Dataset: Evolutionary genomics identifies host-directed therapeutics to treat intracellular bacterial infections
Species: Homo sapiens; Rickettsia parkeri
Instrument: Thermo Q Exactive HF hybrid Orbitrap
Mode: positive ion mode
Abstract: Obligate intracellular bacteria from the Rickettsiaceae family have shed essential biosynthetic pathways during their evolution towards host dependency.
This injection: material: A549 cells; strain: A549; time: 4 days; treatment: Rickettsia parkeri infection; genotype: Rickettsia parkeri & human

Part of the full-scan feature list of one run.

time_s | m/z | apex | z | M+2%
528 | 787.4757 | 3.3e5 | 2 | -
528 | 270.1640 | 3.0e5 | - | -
528 | 177.0999 | 1.3e6 | - | -
528 | 166.1203 | 1.0e6 | - | -
528 | 182.1404 | 7.8e5 | - | -
528 | 115.0866 | 5.9e5 | - | -
528 | 112.1121 | 4.7e5 | - | -
528 | 289.1503 | 4.1e5 | - | -
529 | 116.0706 | 1.8e6 | - | -
529 | 619.3181 | 1.3e6 | 1 | -
529 | 564.3175 | 1.0e6 | 2 | -
529 | 472.6087 | 6.5e5 | 3 | -
529 | 493.2780 | 4.3e5 | 2 | -
529 | 373.1804 | 4.0e5 | - | -
529 | 798.9390 | 3.8e5 | 2 | -
529 | 210.1576 | 3.8e5 | - | -
529 | 160.0735 | 3.1e5 | - | -
529 | 199.1805 | 2.5e5 | - | -
529 | 125.0709 | 2.5e5 | - | -
529 | 376.1709 | 2.5e5 | - | -
529 | 70.0652 | 5.7e5 | - | -
529 | 114.0550 | 5.4e5 | - | -
529 | 141.0658 | 2.6e5 | - | -
529 | 117.1022 | 8.9e5 | - | -
529 | 790.4271 | 3.9e5 | 2 | -
529 | 497.1722 | 2.4e5 | - | -
530 | 328.1502 | 4.9e5 | - | -
530 | 380.1662 | 4.4e5 | - | -
530 | 539.3077 | 3.3e5 | 3 | -
530 | 301.1692 | 3.0e5 | - | -
530 | 384.9671 | 2.6e5 | - | -
530 | 230.1134 | 2.4e6 | - | -
530 | 222.0971 | 9.4e5 | - | -
530 | 711.3540 | 5.8e5 | - | -
530 | 216.0949 | 5.7e5 | - | -
530 | 77.0390 | 5.0e5 | - | -
531 | 214.0772 | 7.8e5 | - | -
531 | 214.0309 | 2.8e5 | - | -
531 | 188.9036 | 2.7e5 | - | -
531 | 187.4517 | 2.3e5 | - | -
531 | 408.0428 | 2.6e5 | - | -
531 | 304.2479 | 2.6e5 | - | -
531 | 182.9851 | 7.9e5 | - | -
531 | 204.0979 | 7.5e5 | - | -
531 | 74.0600 | 7.0e5 | - | -
531 | 280.0919 | 4.7e5 | - | -
532 | 238.0448 | 1.7e6 | - | -
532 | 294.1810 | 1.2e6 | 1 | -
532 | 322.1064 | 6.9e5 | - | -
532 | 431.1187 | 6.6e5 | - | -
532 | 198.0523 | 6.6e5 | - | -
532 | 241.0793 | 4.3e5 | - | -
532 | 354.2133 | 3.7e5 | - | -
532 | 345.1764 | 2.9e5 | - | -
532 | 282.1180 | 2.8e5 | - | -
532 | 702.3774 | 2.5e5 | - | -
532 | 365.1051 | 1.3e6 | 1 | -
532 | 302.1345 | 5.0e5 | - | -
532 | 373.2555 | 3.7e5 | - | -
532 | 539.2641 | 2.7e5 | - | -
533 | 214.1011 | 6.7e5 | - | -
533 | 332.0948 | 1.3e6 | 1 | -
533 | 345.2241 | 7.9e5 | 1 | -
533 | 292.1025 | 6.5e5 | - | -
533 | 274.0919 | 5.8e5 | - | -
533 | 487.7847 | 5.7e5 | 2 | -
533 | 280.1024 | 2.7e5 | - | -
534 | 333.1766 | 6.3e5 | - | -
534 | 64.0159 | 5.8e5 | - | -
534 | 182.1023 | 2.6e5 | - | -
534 | 234.0970 | 2.5e5 | - | -
534 | 93.0737 | 1.8e6 | - | -
534 | 122.0811 | 1.6e6 | - | -
535 | 260.1966 | 2.1e6 | 1 | -
535 | 114.0913 | 9.7e5 | 1 | -
535 | 402.0939 | 2.3e6 | 1 | 4
535 | 426.7376 | 1.4e6 | 1 | -
535 | 577.3502 | 3.9e5 | 2 | -
535 | 759.2163 | 3.7e5 | - | -
535 | 95.0263 | 3.2e5 | - | -
535 | 228.1958 | 2.4e5 | - | -
536 | 360.1498 | 1.0e6 | 1 | -
536 | 214.0799 | 7.7e5 | - | -
536 | 833.4581 | 5.5e5 | 3 | -
536 | 214.0735 | 3.5e5 | - | -
536 | 214.1464 | 2.7e5 | - | -
536 | 74.0601 | 7.7e5 | - | -
536 | 427.2392 | 6.1e5 | - | -
536 | 158.1288 | 6.1e5 | - | -
536 | 274.2122 | 4.5e5 | - | -
536 | 343.1234 | 3.9e5 | - | -
536 | 655.8377 | 3.8e5 | 2 | -
536 | 225.1323 | 3.7e5 | - | -
536 | 196.1590 | 2.4e5 | - | -
536 | 459.7917 | 2.3e5 | - | -
537 | 405.1977 | 2.4e5 | - | -
537 | 98.9842 | 1.9e6 | - | -
537 | 312.1166 | 3.5e5 | - | -
538 | 205.0818 | 1.0e6 | - | -
538 | 133.0606 | 5.6e5 | - | -
